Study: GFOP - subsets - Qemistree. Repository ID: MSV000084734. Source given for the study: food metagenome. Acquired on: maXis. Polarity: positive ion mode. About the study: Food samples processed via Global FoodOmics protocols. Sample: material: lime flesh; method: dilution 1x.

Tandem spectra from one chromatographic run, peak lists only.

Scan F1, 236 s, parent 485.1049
{"moz": [129.102,467.091,485.105], "int": [0.33,0.82,1.00]}

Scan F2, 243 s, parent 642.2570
{"moz": [121.101,133.064,161.059,162.061,167.106,193.084,194.088,212.038,303.081,432.164], "int": [0.29,0.12,0.93,0.13,0.12,1.00,0.13,0.14,0.12,0.11]}

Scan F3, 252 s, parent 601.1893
{"moz": [86.097,232.067,233.076,379.135,391.101,557.220,570.172,601.190], "int": [0.05,0.28,0.14,0.12,0.16,0.06,0.05,1.00]}

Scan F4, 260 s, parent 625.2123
{"moz": [393.969,415.971,455.987,475.994,477.988,540.007,541.009,558.016,622.029,623.032], "int": [0.03,0.02,0.02,0.03,0.04,0.12,0.02,0.04,1.00,0.22]}

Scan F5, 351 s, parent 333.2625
{"moz": [131.047,147.042,159.042,203.032,204.033], "int": [0.04,0.15,0.04,1.00,0.13]}

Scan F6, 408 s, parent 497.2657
{"moz": [120.965,195.003,313.272,337.274,377.266,439.222,457.231,458.235,473.194,474.196], "int": [0.07,0.11,0.14,0.24,0.06,0.15,1.00,0.11,0.15,0.04]}

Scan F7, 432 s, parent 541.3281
{"moz": [146.981,339.287,485.265,486.261,539.319], "int": [0.07,0.08,0.50,0.05,1.00]}

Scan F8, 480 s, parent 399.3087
{"moz": [203.032,204.035,231.011,240.018,249.021,258.025,277.000,290.977,327.003,399.307], "int": [1.00,0.12,0.05,0.28,0.60,0.04,0.04,0.05,0.05,0.21]}

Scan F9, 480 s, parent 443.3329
{"moz": [203.033,443.334], "int": [0.14,1.00]}

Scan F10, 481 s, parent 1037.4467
{"moz": [224.006,225.015,243.024,351.155,361.140,362.144,379.149,380.156,575.509,576.511], "int": [0.09,0.20,0.04,0.03,1.00,0.29,0.16,0.04,0.03,0.02]}

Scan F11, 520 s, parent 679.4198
{"moz": [184.073,677.404,679.418], "int": [0.14,0.05,1.00]}

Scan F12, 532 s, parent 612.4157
{"moz": [301.072,303.089,539.249,612.414], "int": [0.08,0.04,0.04,1.00]}

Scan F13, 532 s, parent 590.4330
{"moz": [533.253,534.260,587.548,588.554], "int": [0.21,0.07,1.00,0.54]}

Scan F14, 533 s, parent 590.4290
{"moz": [313.204,331.213,460.226,530.352,533.255,534.252,587.411,587.549,588.342,588.554], "int": [0.03,0.04,0.02,0.02,0.08,0.04,0.04,1.00,0.02,0.47]}

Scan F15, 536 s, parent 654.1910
{"moz": [494.151,496.150,520.134,521.141,539.242,594.169,595.172,596.169,597.169,654.182], "int": [0.13,0.07,0.09,0.06,0.09,1.00,0.38,0.50,0.10,0.07]}

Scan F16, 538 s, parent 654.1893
{"moz": [494.154,495.158,496.153,520.125,521.137,522.140,594.170,595.172,596.169,597.174], "int": [0.19,0.07,0.05,0.06,0.05,0.05,1.00,0.37,0.51,0.13]}

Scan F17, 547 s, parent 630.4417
{"moz": [389.250,474.208,487.207,505.333,547.231,547.268,575.267,576.267,603.258,607.292], "int": [0.08,0.05,0.07,0.06,0.06,0.22,1.00,0.07,0.05,0.24]}

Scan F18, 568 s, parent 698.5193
{"moz": [95.086,183.040,239.236,262.251,263.239,313.272,573.489,575.504,576.505,577.514], "int": [0.05,0.07,0.06,0.12,0.07,0.08,0.06,1.00,0.30,0.05]}

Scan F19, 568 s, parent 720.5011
{"moz": [148.997,443.250,467.253,575.500,576.509,577.514,597.488,598.489,599.501,720.504], "int": [1.00,0.08,0.11,0.80,0.25,0.11,0.54,0.19,0.23,0.14]}

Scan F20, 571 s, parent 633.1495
{"moz": [223.062,285.007,287.009,293.171,299.057,301.053,355.070,356.067,357.068,633.150], "int": [0.12,0.06,0.06,0.05,0.06,0.10,0.10,0.10,0.20,1.00]}

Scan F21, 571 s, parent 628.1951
{"moz": [223.063,225.042,285.008,299.060,300.058,355.069,356.072,357.066,359.027,371.100], "int": [0.56,0.30,0.45,0.54,0.14,1.00,0.36,0.23,0.29,0.23]}

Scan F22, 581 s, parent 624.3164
{"moz": [461.232,561.286,562.289,563.292,593.277,621.308,622.029,622.311], "int": [0.02,0.25,0.11,0.02,0.04,1.00,0.10,0.52]}

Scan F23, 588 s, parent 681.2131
{"moz": [262.251,494.149,520.131,521.135,522.131,523.134,622.200,623.200,624.199,681.213], "int": [0.26,0.12,0.82,0.31,0.38,0.13,0.77,0.29,0.33,1.00]}

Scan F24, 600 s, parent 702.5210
{"moz": [183.040,239.236,250.251,263.237,313.274,355.069,359.028,575.503,576.507,577.510], "int": [0.07,0.07,0.16,0.07,0.11,0.12,0.06,1.00,0.38,0.08]}

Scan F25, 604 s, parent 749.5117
{"moz": [148.997,184.072,577.519,601.523,621.487,622.488,623.501,624.505,747.494,749.512], "int": [1.00,0.70,0.37,0.21,0.38,0.21,0.53,0.20,0.62,0.70]}

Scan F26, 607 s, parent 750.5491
{"moz": [148.996,184.072,577.520,601.519,621.484,623.500,624.505,747.494,748.499,750.550], "int": [0.37,0.12,0.07,0.08,0.12,0.16,0.08,0.11,0.09,1.00]}

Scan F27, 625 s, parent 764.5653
{"moz": [164.006,327.287,335.260,575.503,576.510,598.491,620.481,718.451,761.497,764.565], "int": [0.09,0.05,0.05,0.12,0.16,0.08,0.10,0.06,0.13,1.00]}

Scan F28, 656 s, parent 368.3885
{"moz": [88.075,368.389], "int": [0.03,1.00]}

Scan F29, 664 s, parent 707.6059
{"moz": [148.998,705.494,705.589,707.607], "int": [0.01,0.01,0.02,1.00]}

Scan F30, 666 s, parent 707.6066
{"moz": [148.997,705.504,705.591,707.604], "int": [0.04,0.02,0.16,1.00]}

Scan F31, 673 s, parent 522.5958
{"moz": [298.349,522.598], "int": [0.04,1.00]}

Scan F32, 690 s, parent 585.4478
{"moz": [251.120,529.384,530.389,558.009,583.440,585.450], "int": [0.03,0.04,0.05,0.04,0.03,1.00]}

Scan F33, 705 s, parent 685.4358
{"moz": [685.436], "int": [1.00]}

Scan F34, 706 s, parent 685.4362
{"moz": [685.436], "int": [1.00]}

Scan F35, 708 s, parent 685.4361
{"moz": [685.436], "int": [1.00]}

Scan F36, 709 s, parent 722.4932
{"moz": [148.996,495.266,551.327,552.333,607.390,608.394,663.456,664.457,685.436,686.439], "int": [0.03,0.09,0.12,0.03,0.09,0.05,0.08,0.04,1.00,0.25]}

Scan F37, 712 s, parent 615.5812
{"moz": [613.553,615.583], "int": [0.03,1.00]}

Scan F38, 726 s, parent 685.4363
{"moz": [313.279,337.272,615.494,616.500,617.496,685.436], "int": [0.02,0.02,0.50,0.24,0.05,1.00]}

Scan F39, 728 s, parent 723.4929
{"moz": [148.996,575.507,576.509,597.487,598.490,685.436,686.442,687.445,721.481,723.499], "int": [0.85,0.23,0.10,0.53,0.20,1.00,0.34,0.09,0.11,0.67]}

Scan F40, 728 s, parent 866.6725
{"moz": [615.490,866.669], "int": [0.02,1.00]}

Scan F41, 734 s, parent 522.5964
{"moz": [521.244,522.597], "int": [0.05,1.00]}

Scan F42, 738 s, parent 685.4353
{"moz": [683.531,685.437], "int": [0.03,1.00]}

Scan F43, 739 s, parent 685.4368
{"moz": [682.567,685.436], "int": [0.07,1.00]}

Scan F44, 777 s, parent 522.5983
{"moz": [123.042,522.599], "int": [0.04,1.00]}

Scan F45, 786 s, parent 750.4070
{"moz": [148.996,469.269,623.499,625.517,709.380,710.384,711.381,712.385,747.490,748.498], "int": [0.33,0.07,0.18,0.13,1.00,0.49,0.50,0.16,0.18,0.11]}

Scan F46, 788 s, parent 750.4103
{"moz": [148.996,623.502,624.506,625.520,709.382,710.384,711.378,712.387,747.491,748.496], "int": [0.39,0.15,0.09,0.12,1.00,0.39,0.57,0.21,0.28,0.16]}
